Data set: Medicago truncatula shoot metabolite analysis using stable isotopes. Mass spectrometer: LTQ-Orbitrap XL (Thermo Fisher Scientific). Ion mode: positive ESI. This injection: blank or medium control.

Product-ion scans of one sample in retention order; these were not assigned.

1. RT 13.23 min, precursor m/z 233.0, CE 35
Ion m/z	RA
153.1	36
171.3	34
174.2	34
177.0	41
187.1	23
191.9	999
193.0	90
194.9	63
209.8	297
210.9	30
214.1	10
215.1	33
216.1	11
218.0	133
219.1	16

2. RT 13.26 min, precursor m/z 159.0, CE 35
Ion m/z	RA
71.1	11
72.0	62
77.0	21
81.1	12
89.0	11
91.0	253
97.0	999
99.1	10
100.9	22
107.0	69
108.0	28
112.9	87
114.1	62
115.0	234
116.5	29
117.1	115
117.9	126
126.1	11
129.0	148
131.1	58
137.5	13
138.3	33
140.2	10
141.1	116
142.0	15
146.9	63
147.6	11
156.2	31
159.0	19

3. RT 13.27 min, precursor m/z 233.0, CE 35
Ion m/z	RA
153.0	41
171.1	34
174.2	40
177.0	45
187.1	27
191.9	999
192.9	97
194.9	61
209.8	296
210.9	36
214.2	19
215.1	32
216.1	14
218.0	148
219.0	14

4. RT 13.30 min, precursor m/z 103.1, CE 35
Ion m/z	RA
60.0	966
81.8	999
82.5	19
85.0	85
90.8	725
99.4	41

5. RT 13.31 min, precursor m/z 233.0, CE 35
Ion m/z	RA
153.0	46
171.3	41
174.2	39
177.0	47
187.0	24
189.1	13
191.2	190
191.9	999
193.0	106
195.0	73
209.8	335
210.9	41
214.2	20
215.1	43
216.2	14
217.3	14
218.0	158
219.0	18

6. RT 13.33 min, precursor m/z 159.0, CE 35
Ion m/z	RA
71.1	15
72.0	33
77.0	29
81.0	11
88.0	12
88.9	11
90.9	200
96.9	999
101.0	31
107.0	70
108.1	19
113.0	87
114.3	85
115.0	165
116.9	148
118.0	105
128.9	94
131.0	60
137.9	48
138.6	43
141.1	93
146.9	61
147.5	24
150.2	11
158.9	13

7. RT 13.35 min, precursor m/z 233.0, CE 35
Ion m/z	RA
153.1	47
171.1	48
174.2	53
175.3	11
176.9	52
187.1	38
191.2	178
192.0	999
193.0	112
194.9	71
195.9	11
209.8	336
210.9	42
214.0	18
215.2	55
216.1	17
218.0	155
219.1	23

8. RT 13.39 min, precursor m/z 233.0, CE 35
Ion m/z	RA
153.1	42
171.2	46
174.2	34
175.2	10
177.0	55
187.1	24
190.3	10
191.3	168
191.9	999
193.0	120
194.9	71
209.1	30
209.9	292
210.9	40
214.0	12
215.0	38
216.2	16
217.9	157
219.0	18

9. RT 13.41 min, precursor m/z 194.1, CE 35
Ion m/z	RA
58.0	182
100.1	13
113.1	16
114.0	28
130.9	18
135.1	984
138.1	147
148.1	13
152.9	999
161.5	13
162.2	54
166.2	29
170.9	50
173.1	14
176.1	148
177.1	37
178.3	28
179.1	49
194.1	23

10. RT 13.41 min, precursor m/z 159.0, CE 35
Ion m/z	RA
71.0	11
72.0	42
76.9	25
88.0	11
89.0	13
91.0	195
97.0	999
99.0	13
101.0	22
102.1	12
107.0	61
108.1	17
112.9	74
114.1	64
115.0	196
117.0	149
117.9	120
126.1	10
128.9	86
131.0	64
138.2	63
141.1	93
142.2	11
143.9	10
147.1	89
149.8	22
159.0	25

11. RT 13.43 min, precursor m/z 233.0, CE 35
Ion m/z	RA
153.0	34
171.2	29
174.2	36
177.1	52
187.1	21
191.3	183
191.9	999
192.9	107
194.9	75
209.8	331
210.9	39
215.1	37
216.1	10
217.9	173
219.0	16

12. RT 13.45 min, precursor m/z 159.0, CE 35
Ion m/z	RA
72.0	26
77.0	30
89.0	11
91.0	159
96.9	999
100.9	33
102.1	14
107.0	67
107.9	13
113.0	70
114.1	48
115.0	200
117.0	146
117.9	116
128.9	97
131.0	57
138.2	90
141.0	91
146.9	42
147.7	37
149.7	14
159.1	12
